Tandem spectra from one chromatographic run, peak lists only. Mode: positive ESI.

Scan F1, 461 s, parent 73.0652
above 50% of base peak | 55.0550 73.0653
10-50% | 56.0500
below 10% | 52.6753 60.2615 64.4825 65.2822 67.4635

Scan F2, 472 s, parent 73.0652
above 50% of base peak | 73.0653
10-50% | 55.0549 56.0502
below 10% | 53.6867 54.2871 54.7276

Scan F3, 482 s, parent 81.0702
above 50% of base peak | 79.0547 81.0703
below 10% | 53.0392

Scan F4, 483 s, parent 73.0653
above 50% of base peak | 73.0653
10-50% | 50.6359 55.0549 56.0501
below 10% | 51.8551 71.2888

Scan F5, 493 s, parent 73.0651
above 50% of base peak | 73.0653
10-50% | 50.6371 55.0550 56.0502 69.8175 70.6757

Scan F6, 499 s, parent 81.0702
above 50% of base peak | 79.0546 81.0703
below 10% | 54.9842

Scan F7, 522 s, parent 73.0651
above 50% of base peak | 73.0653
10-50% | 55.0550 56.0502 66.5343
below 10% | 57.3201 62.6606

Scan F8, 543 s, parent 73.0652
above 50% of base peak | 73.0653
10-50% | 51.7933 51.9669 53.4159 55.0549 56.0502 64.1273

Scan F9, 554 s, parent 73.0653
above 50% of base peak | 73.0653
10-50% | 55.0549 56.0502 69.6033

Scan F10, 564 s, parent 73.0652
above 50% of base peak | 73.0653
10-50% | 54.4293 55.0549 55.4266 62.3739

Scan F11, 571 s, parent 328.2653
above 50% of base peak | 75.0266
10-50% | 93.0370 98.9844 117.0731 286.2183 293.2099 304.2295
below 10% | 76.0260 294.2142

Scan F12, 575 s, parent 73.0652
above 50% of base peak | 73.0653
10-50% | 51.1460 55.0549 56.0502 58.2356 60.2621 64.1633

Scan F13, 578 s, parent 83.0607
above 50% of base peak | 55.0549 56.0502 83.0609
10-50% | 78.0173

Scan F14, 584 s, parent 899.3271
above 50% of base peak | 383.1095 403.2463 469.1478 555.1809
10-50% | 297.0702 347.1837 385.2375 641.2184
below 10% | 69.0341 109.1019 235.7501 319.1903 336.9771 348.1911 384.1146 404.2522 407.2437 414.8407 556.1827 640.2045 792.4724

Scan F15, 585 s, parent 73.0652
above 50% of base peak | 73.0653
10-50% | 54.1994
below 10% | 51.5898 56.7263 64.9569

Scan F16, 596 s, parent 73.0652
above 50% of base peak | 73.0653
10-50% | 56.0502 58.7712

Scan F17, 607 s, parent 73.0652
above 50% of base peak | 73.0654
10-50% | 52.6339 55.0548 56.0500 63.9775 64.0932

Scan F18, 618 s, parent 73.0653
above 50% of base peak | 73.0652
10-50% | 65.2294

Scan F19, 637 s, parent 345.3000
above 50% of base peak | 75.0266 286.2188 304.2292
10-50% | 93.0369 117.0730
below 10% | 57.0705 69.0704 81.0703 95.0858 230.2109 242.2289 260.2398

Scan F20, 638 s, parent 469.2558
above 50% of base peak | 469.2551
10-50% | 313.1400 413.1945
below 10% | 114.0916 148.8100 324.9579

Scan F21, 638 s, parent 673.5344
above 50% of base peak | 75.0266
10-50% | 93.0369 117.0731 286.2201 304.2285 328.2650
below 10% | 113.9353 246.3069

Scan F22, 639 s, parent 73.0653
above 50% of base peak | 73.0655
10-50% | 61.2938 70.8523

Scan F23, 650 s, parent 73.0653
above 50% of base peak | 70.2388 73.0655
10-50% | 55.9710 56.0502 59.3516 63.1684

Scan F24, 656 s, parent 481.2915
above 50% of base peak | 355.2216 481.2925
below 10% | 113.1335 277.7664 356.2286 391.8569 409.1512

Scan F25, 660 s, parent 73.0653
above 50% of base peak | 53.4216 59.6517 73.0652
10-50% | 55.0263 57.6553

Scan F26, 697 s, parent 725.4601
above 50% of base peak | 179.1425 265.1799 321.2398
10-50% | 221.0445 322.2458 323.2577 331.1510 387.2167 471.0503
below 10% | 50.9823 85.1145 110.8593 167.0344 295.0348 303.1591

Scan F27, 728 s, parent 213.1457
above 50% of base peak | 52.5754 60.4554 70.0993 164.0724 164.5984

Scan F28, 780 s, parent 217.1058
above 50% of base peak | 217.1043
10-50% | 155.0699 173.0806
below 10% | 80.0177 111.0442

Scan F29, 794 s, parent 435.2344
above 50% of base peak | 157.0835
10-50% | 301.1419
below 10% | 50.0095 53.0698

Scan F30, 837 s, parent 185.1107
above 50% of base peak | 75.0266 143.0632 167.0993 185.1111
10-50% | 69.0453 93.0370
below 10% | 107.0855 144.0633 168.1005 169.0780

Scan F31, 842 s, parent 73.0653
above 50% of base peak | 73.0651
10-50% | 50.4566 50.6374 51.5020

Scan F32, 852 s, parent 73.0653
above 50% of base peak | 73.0655
10-50% | 50.4049 55.4541 55.8678 57.0306 58.8782

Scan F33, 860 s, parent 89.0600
above 50% of base peak | 61.0291 72.0449
10-50% | 56.9654 72.0815

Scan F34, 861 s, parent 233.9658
above 50% of base peak | 173.0803 217.1065
10-50% | 84.9602 111.0443 155.0700 194.0025 210.9505
below 10% | 75.0264 96.9595 100.1129 101.0601 110.9754 124.9772 145.0168 154.9556 161.1373 162.9692 184.8365 189.0429 192.9396 199.0962 207.0316

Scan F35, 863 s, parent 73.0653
above 50% of base peak | 73.0654
10-50% | 53.4180 55.0550 56.0502 58.2620 60.2628
below 10% | 50.5351 59.3439

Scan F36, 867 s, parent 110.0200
above 50% of base peak | 87.0044
10-50% | 72.9377 77.9993 79.0184 88.0046 96.0096
below 10% | 56.9655 69.0705 70.0132 88.0234 90.9481 97.0098

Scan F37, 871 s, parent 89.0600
above 50% of base peak | 61.0291
10-50% | 72.0450 72.0814
below 10% | 56.9654 89.0603

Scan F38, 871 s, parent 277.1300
above 50% of base peak | 157.0491
10-50% | 115.0390 129.0180 133.0492 213.9220 235.8693 253.8799
below 10% | 87.0081 105.0183 111.0077 114.0913 139.0024 158.0525 173.8693 185.0441 191.8803 197.8900 212.9469 223.8690 254.8847

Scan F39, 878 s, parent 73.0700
above 50% of base peak | 56.0501
10-50% | 55.0549

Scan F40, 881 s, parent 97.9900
above 50% of base peak | 72.9377 87.0046
10-50% | 56.9655 80.8929

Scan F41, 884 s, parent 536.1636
above 50% of base peak | 281.0486 299.0603
10-50% | 73.0473 149.0449 167.0550 300.0619 344.9730 415.0353
below 10% | 67.0332 238.8130 282.0505 340.1660

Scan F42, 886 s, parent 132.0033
above 50% of base peak | 72.9377 113.9637
10-50% | 88.0046 89.0023 90.9480 97.0097 115.9640 117.9594
below 10% | 56.9655 60.0451 73.0655 79.0183 86.0965 98.0075 98.9616 105.0702 114.9655

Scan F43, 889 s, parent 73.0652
above 50% of base peak | 73.0653
10-50% | 55.0548 56.0501
below 10% | 56.5565 57.0342 58.5414 69.6899

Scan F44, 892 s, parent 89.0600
above 50% of base peak | 61.0291
10-50% | 56.9654 72.0448
below 10% | 72.0812

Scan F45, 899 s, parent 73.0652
above 50% of base peak | 55.0549 73.0654
10-50% | 56.0501
below 10% | 51.9292 52.0479 52.4721 57.0342 57.7860 70.7022

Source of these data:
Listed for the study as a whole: Bacteria, Fungi
Acquired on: Q Exactive Plus
Material: building material coupon swab
Setting: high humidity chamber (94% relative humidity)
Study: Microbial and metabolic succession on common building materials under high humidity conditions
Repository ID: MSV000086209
